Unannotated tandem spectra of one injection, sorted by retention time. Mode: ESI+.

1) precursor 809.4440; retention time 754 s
125.1603 <1>
152.0229 <1>
230.9911 <3>
270.9841 <15>
273.1780 <9>
283.2587 <3>
288.9939 <3>
299.1937 <9>
323.0370 <2>
329.0267 <10>
333.2352 <2>
338.7704 <1>
453.2810 <2>
479.2954 <2>
547.4804 <1>
555.2169 <100>
556.2197 <12>
581.2324 <69>
582.2386 <8>
583.2430 <1>
583.4340 <2>
809.4389 <76>

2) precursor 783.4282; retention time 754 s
230.9918 <2>
270.9838 <11>
273.1781 <10>
274.1822 <2>
288.9949 <2>
307.2214 <1>
329.0258 <5>
453.2792 <2>
555.2170 <100>
556.2202 <24>
557.2180 <3>
783.4236 <44>

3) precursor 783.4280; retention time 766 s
270.9841 <10>
273.1780 <8>
288.9928 <2>
307.2591 <1>
309.2768 <3>
310.2785 <1>
329.0265 <5>
453.2778 <1>
555.2169 <100>
556.2202 <14>
783.4240 <48>

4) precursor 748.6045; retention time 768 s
51.9778 <1>
85.0526 <1>
195.1384 <1>
203.1267 <1>
212.1397 <1>
225.1090 <2>
355.2421 <1>
367.1108 <6>
385.1760 <3>
387.1749 <1>
465.2423 <4>
483.6567 <1>
487.3568 <10>
547.3926 <5>
567.3239 <11>
657.6916 <1>
716.5768 <2>
717.5658 <1>
748.6017 <100>

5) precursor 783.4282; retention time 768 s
230.9891 <1>
270.9844 <11>
273.1784 <9>
288.9943 <2>
307.2604 <3>
308.2632 <1>
309.2769 <3>
310.2776 <1>
329.0259 <5>
453.2804 <1>
555.2170 <100>
556.2200 <16>
783.4237 <49>

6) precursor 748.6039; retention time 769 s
84.0712 <1>
94.0476 <1>
169.9721 <1>
225.1089 <2>
267.2948 <1>
296.1205 <1>
367.1100 <9>
385.1752 <4>
386.1785 <3>
387.1715 <1>
425.3192 <1>
465.2418 <4>
487.3572 <11>
547.3918 <5>
562.2031 <1>
567.3218 <14>
625.9122 <1>
716.5724 <3>
717.5643 <1>
748.6006 <100>

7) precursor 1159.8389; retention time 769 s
63.0048 <2>
69.9456 <2>
88.8829 <3>
88.8877 <2>
104.9799 <2>
140.9912 <3>
157.1971 <3>
210.9274 <2>
230.8995 <3>
234.1791 <2>
279.8922 <3>
354.9939 <3>
463.8065 <3>
465.6868 <3>
470.9078 <3>
499.2044 <2>
534.2123 <3>
637.6815 <3>
725.5754 <3>
809.5481 <3>
1073.9159 <3>
1159.8308 <100>

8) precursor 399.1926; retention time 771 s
381.3113 <1>
399.1922 <100>

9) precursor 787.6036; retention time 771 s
82.0043 <1>
92.0095 <1>
93.1000 <2>
160.1823 <1>
198.9748 <2>
230.9941 <2>
249.0036 <3>
269.8375 <1>
285.2420 <2>
325.2323 <8>
333.2395 <2>
341.0475 <1>
351.2489 <9>
422.1161 <1>
479.7790 <1>
530.8793 <1>
553.1369 <1>
561.4448 <45>
563.6075 <1>
608.2116 <1>
641.1434 <2>
787.5997 <100>

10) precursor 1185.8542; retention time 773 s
71.9551 <2>
90.9633 <2>
95.0195 <2>
223.8906 <2>
234.0769 <2>
298.8436 <2>
363.7243 <2>
384.4717 <2>
406.6885 <2>
536.7571 <3>
577.9783 <4>
702.8508 <2>
765.0453 <2>
784.4703 <2>
826.9500 <2>
858.5556 <2>
1071.4537 <2>
1185.8475 <100>

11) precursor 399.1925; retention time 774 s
399.1928 <48>
399.2672 <16>
399.3066 <100>

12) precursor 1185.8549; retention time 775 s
54.0717 <2>
72.0487 <2>
110.0482 <2>
131.0695 <2>
152.0248 <2>
164.0916 <2>
216.9261 <2>
219.9191 <2>
240.1320 <2>
257.8907 <2>
351.3978 <2>
441.4521 <2>
551.8169 <2>
582.4458 <2>
684.1602 <2>
686.4467 <2>
737.7725 <2>
754.7546 <2>
773.7248 <2>
1125.8757 <4>
1185.8496 <100>

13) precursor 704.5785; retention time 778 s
227.2004 <1>
323.0844 <5>
327.0778 <1>
381.2938 <1>
419.3204 <1>
429.3297 <1>
443.3312 <9>
446.3416 <1>
447.3476 <1>
453.2128 <2>
494.3411 <1>
523.2971 <20>
579.3528 <1>
672.5460 <2>
673.5443 <1>
698.5411 <1>
704.5752 <100>

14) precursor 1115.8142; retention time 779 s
101.9604 <1>
122.1501 <1>
136.0506 <1>
167.8402 <1>
199.0589 <1>
222.1634 <1>
225.1329 <1>
409.1464 <1>
445.0702 <1>
460.9408 <1>
478.3160 <1>
633.9807 <1>
729.3004 <2>
789.7462 <1>
835.9781 <1>
855.8019 <1>
948.7195 <1>
950.0415 <1>
981.1688 <2>
1056.4336 <1>
1073.4127 <1>
1115.8062 <100>

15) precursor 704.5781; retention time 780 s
182.8375 <1>
236.1479 <1>
323.0847 <3>
419.3210 <1>
443.3324 <4>
446.3425 <1>
453.2187 <1>
494.3422 <1>
523.2973 <10>
672.5557 <2>
679.4130 <1>
704.5751 <100>

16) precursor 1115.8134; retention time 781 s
68.9723 <2>
116.8826 <2>
130.9673 <2>
171.1341 <2>
208.0246 <2>
297.1679 <2>
343.9749 <2>
390.3965 <2>
398.4251 <2>
433.3598 <2>
553.8144 <2>
592.7643 <2>
700.9636 <2>
776.9117 <2>
1091.2720 <2>
1107.1346 <2>
1109.0656 <2>
1115.8070 <100>

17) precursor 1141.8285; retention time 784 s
66.0102 <1>
93.9023 <1>
154.0601 <1>
254.1092 <1>
338.9437 <1>
395.7274 <1>
457.4654 <1>
534.5427 <1>
668.7827 <1>
833.0063 <1>
833.5165 <1>
985.1746 <1>
993.6223 <1>
1141.8225 <100>

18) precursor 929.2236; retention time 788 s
81.9482 <7>
96.0432 <6>
110.9512 <6>
116.0774 <6>
119.0717 <6>
138.9805 <6>
142.8395 <6>
176.2166 <6>
227.1984 <15>
236.2988 <6>
244.2683 <7>
245.8055 <6>
249.8285 <6>
583.2415 <21>
617.3345 <6>
651.9240 <8>
674.9057 <7>
838.4813 <6>
861.4501 <23>
912.4314 <8>
922.1287 <6>
929.2159 <100>

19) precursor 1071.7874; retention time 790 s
66.9628 <1>
90.0034 <1>
140.1594 <1>
202.1556 <1>
251.7510 <1>
304.9837 <1>
342.2073 <1>
379.3119 <1>
391.3682 <1>
399.0625 <1>
427.3880 <1>
452.9713 <1>
494.9380 <1>
792.1731 <1>
844.4171 <1>
846.6755 <1>
860.2346 <1>
1043.9821 <1>
1071.7814 <100>

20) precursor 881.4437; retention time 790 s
124.8814 <1>
270.9845 <31>
271.9851 <2>
286.9771 <1>
288.9944 <4>
321.1779 <16>
322.1817 <2>
323.1931 <14>
324.1941 <3>
329.0251 <18>
330.0282 <1>
355.2189 <2>
464.1467 <1>
499.1879 <3>
501.2785 <3>
603.2170 <100>
604.2203 <21>
605.2325 <76>
606.2346 <15>
619.4379 <5>
699.3919 <2>
881.4409 <54>

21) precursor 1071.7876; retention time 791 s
102.1136 <1>
127.0126 <1>
153.8356 <1>
192.9151 <1>
194.8752 <1>
196.8863 <1>
225.0951 <1>
247.0850 <1>
251.8082 <1>
278.7617 <1>
311.2172 <1>
322.0542 <1>
566.3546 <1>
730.0079 <1>
1011.9883 <1>
1071.7812 <100>

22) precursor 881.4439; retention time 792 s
84.0766 <2>
184.0715 <2>
229.0271 <2>
270.9841 <22>
288.9956 <5>
299.1978 <2>
321.1784 <16>
323.1933 <16>
329.0254 <22>
465.6519 <2>
499.1835 <4>
501.2782 <2>
557.3954 <3>
579.2183 <2>
603.2166 <100>
604.2223 <8>
605.2324 <70>
606.2339 <6>
619.4332 <7>
690.1848 <2>
827.7140 <2>
881.4395 <70>

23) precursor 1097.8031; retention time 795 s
150.8367 <1>
186.1323 <1>
189.1115 <1>
206.1151 <1>
239.8772 <1>
370.0533 <1>
430.9913 <1>
444.9326 <1>
523.8242 <1>
682.2676 <1>
791.4066 <1>
841.5802 <1>
894.4231 <1>
963.8876 <1>
1025.6768 <1>
1097.7968 <100>

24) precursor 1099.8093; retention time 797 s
175.8457 <1>
186.8383 <1>
209.9953 <1>
302.9771 <1>
320.0553 <1>
331.7889 <2>
423.7410 <1>
438.0301 <1>
674.2369 <1>
682.4348 <2>
721.4924 <1>
940.0278 <1>
1099.8032 <100>

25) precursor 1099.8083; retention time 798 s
50.9725 <1>
62.0507 <1>
97.9209 <2>
173.9163 <2>
184.2342 <1>
220.1762 <1>
341.9083 <2>
447.2283 <2>
478.3811 <2>
506.9217 <1>
676.6675 <2>
786.1289 <2>
808.9770 <2>
885.4919 <2>
977.8033 <2>
1037.6927 <2>
1099.8027 <100>

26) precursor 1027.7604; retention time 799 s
58.0591 <1>
80.9901 <1>
94.8969 <1>
99.0939 <1>
199.0578 <1>
202.9365 <1>
257.1412 <1>
517.1413 <1>
585.2323 <1>
683.2868 <1>
946.3902 <1>
988.3086 <1>
1027.7542 <100>

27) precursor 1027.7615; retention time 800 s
72.9443 <1>
262.0456 <1>
395.3973 <1>
406.8615 <1>
506.5148 <1>
526.1497 <1>
548.1454 <1>
777.0416 <1>
918.9728 <1>
1027.7550 <100>

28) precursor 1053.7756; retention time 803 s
54.9271 <1>
55.0082 <1>
56.0800 <1>
60.9449 <1>
64.9064 <1>
67.9754 <1>
68.0952 <1>
83.9492 <1>
90.0633 <1>
112.1406 <1>
196.2494 <1>
234.2921 <1>
309.1205 <1>
439.9034 <1>
617.0181 <1>
862.3832 <1>
961.9482 <1>
974.3884 <1>
993.7722 <2>
1053.7705 <100>

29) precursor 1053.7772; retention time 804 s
52.9988 <1>
60.9878 <1>
85.8980 <1>
102.8678 <1>
131.1682 <1>
134.0142 <1>
138.9728 <1>
167.1553 <1>
186.0857 <1>
210.1303 <1>
266.9185 <1>
271.1000 <1>
320.2768 <1>
332.7520 <1>
458.3580 <1>
1053.7716 <100>

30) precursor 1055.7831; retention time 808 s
1054.7732 <100>
1054.9628 <5>
1055.0526 <4>
1055.7764 <40>
1055.9662 <2>

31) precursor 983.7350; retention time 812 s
53.9592 <1>
64.0122 <1>
72.9865 <1>
135.9660 <1>
136.0933 <1>
253.7848 <1>
257.7471 <1>
291.1004 <1>
451.7353 <1>
480.3423 <1>
535.0554 <1>
634.2025 <1>
678.7075 <1>
701.4717 <1>
720.8193 <1>
782.4078 <1>
958.0831 <1>
983.7284 <100>

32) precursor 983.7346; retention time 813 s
163.8759 <1>
181.7973 <1>
280.1891 <1>
320.9534 <1>
347.2161 <1>
370.2610 <1>
443.2290 <1>
555.7478 <1>
761.9871 <1>
782.0786 <1>
920.3078 <1>
983.7292 <100>

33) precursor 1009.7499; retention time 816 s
67.9121 <1>
69.9892 <1>
132.1472 <1>
206.2186 <1>
222.1566 <1>
331.8315 <1>
357.7650 <1>
369.6710 <1>
433.8822 <1>
434.7011 <1>
517.1284 <1>
644.1724 <1>
746.9871 <1>
868.2310 <2>
1009.7463 <100>

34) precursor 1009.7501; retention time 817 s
50.0663 <1>
93.0545 <1>
372.6598 <1>
404.9905 <1>
524.5626 <1>
1009.7449 <100>

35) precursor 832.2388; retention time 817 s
73.0459 <6>
91.0565 <9>
149.0439 <18>
167.0542 <35>
221.0826 <20>
223.0616 <3>
225.0417 <24>
227.0201 <4>
239.0934 <54>
268.9767 <5>
281.0495 <12>
285.0077 <28>
299.0596 <81>
303.0178 <9>
341.0151 <5>
344.9738 <17>
355.0674 <100>
359.0259 <36>
373.0780 <7>
400.9792 <3>
415.0331 <14>
418.9922 <10>

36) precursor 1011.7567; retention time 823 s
1009.7507 <8>
1011.7513 <100>

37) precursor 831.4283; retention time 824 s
149.0441 <1>
167.0545 <1>
230.9929 <2>
239.0942 <2>
270.9839 <22>
273.1777 <9>
288.9940 <4>
299.0604 <3>
307.2214 <1>
321.1777 <12>
322.1814 <2>
323.0396 <1>
329.0254 <13>
355.0669 <3>
359.0266 <1>
453.2773 <1>
501.2781 <2>
555.2168 <100>
556.2206 <17>
603.2168 <55>
604.2195 <13>
831.4229 <58>

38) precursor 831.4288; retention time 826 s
167.0540 <1>
230.9912 <2>
239.0924 <2>
270.9844 <22>
271.9865 <2>
273.1785 <8>
274.1804 <1>
288.9948 <4>
299.0598 <3>
321.1780 <12>
322.1810 <2>
329.0258 <12>
355.0670 <5>
355.2216 <2>
359.0255 <2>
453.2780 <1>
501.2776 <2>
555.2175 <100>
556.2201 <24>
603.2170 <62>
604.2201 <16>
831.4239 <72>

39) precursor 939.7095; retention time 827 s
64.0495 <1>
71.9276 <1>
72.9291 <1>
74.9742 <1>
133.0916 <1>
150.9368 <1>
167.0491 <1>
176.0873 <1>
232.9757 <1>
333.2711 <1>
344.0232 <1>
413.7013 <1>
490.1291 <1>
591.3556 <1>
939.7042 <100>

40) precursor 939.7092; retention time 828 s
545.0610 <1>
838.2014 <1>
939.7051 <100>

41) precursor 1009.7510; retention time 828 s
72.9226 <1>
79.0919 <1>
99.9875 <1>
105.0341 <1>
105.1298 <1>
152.0223 <1>
179.1563 <1>
212.1059 <1>
249.2795 <1>
294.1894 <1>
408.2723 <1>
459.8074 <1>
521.5093 <1>
562.6303 <1>
585.3461 <1>
601.5873 <1>
630.5445 <1>
715.5525 <1>
813.8315 <1>
958.0800 <1>
967.3054 <1>
1009.7448 <100>

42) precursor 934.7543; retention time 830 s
283.2616 <100>
284.2649 <12>
309.2770 <84>
310.2804 <12>

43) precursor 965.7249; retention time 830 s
57.9438 <1>
127.1573 <1>
162.0011 <1>
229.2855 <1>
314.9894 <1>
406.8404 <1>
424.0880 <1>
438.6724 <1>
456.1535 <1>
620.8503 <1>
683.4664 <1>
775.4686 <1>
778.8132 <1>
882.8851 <1>
917.6586 <1>
965.7199 <100>

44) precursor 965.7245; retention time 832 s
55.8961 <1>
91.9549 <1>
127.8980 <1>
164.1784 <1>
219.1735 <1>
234.7768 <1>
243.8240 <1>
250.2414 <1>
387.8350 <1>
476.8345 <1>
674.8775 <1>
904.7904 <1>
907.5600 <1>
918.4100 <1>
932.6324 <1>
965.7199 <100>

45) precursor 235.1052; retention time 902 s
111.0529 <15>
133.1008 <2>
147.0796 <4>
147.1169 <2>
151.0381 <45>
161.0598 <2>
161.0950 <4>
161.1315 <4>
175.0745 <6>
175.1105 <6>
175.1478 <4>
179.1056 <3>
189.0893 <3>
189.1262 <3>
189.1639 <2>
193.0856 <3>
193.1220 <2>
203.0687 <3>
217.0828 <3>
217.1209 <6>
217.1588 <3>
235.1061 <100>

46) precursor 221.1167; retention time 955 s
111.0794 <3>
121.0635 <3>
133.1002 <7>
137.0587 <4>
147.0797 <7>
147.1156 <6>
161.0586 <8>
161.0946 <13>
161.1314 <6>
165.0536 <22>
165.0887 <4>
175.0741 <8>
175.1101 <11>
175.1471 <8>
179.1053 <18>
189.0532 <4>
193.0847 <6>
193.1206 <7>
203.0692 <7>
203.1046 <11>
203.1412 <4>
221.1138 <100>

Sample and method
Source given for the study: environmental samples
Acquired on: LTQ Orbitrap Elite
Material: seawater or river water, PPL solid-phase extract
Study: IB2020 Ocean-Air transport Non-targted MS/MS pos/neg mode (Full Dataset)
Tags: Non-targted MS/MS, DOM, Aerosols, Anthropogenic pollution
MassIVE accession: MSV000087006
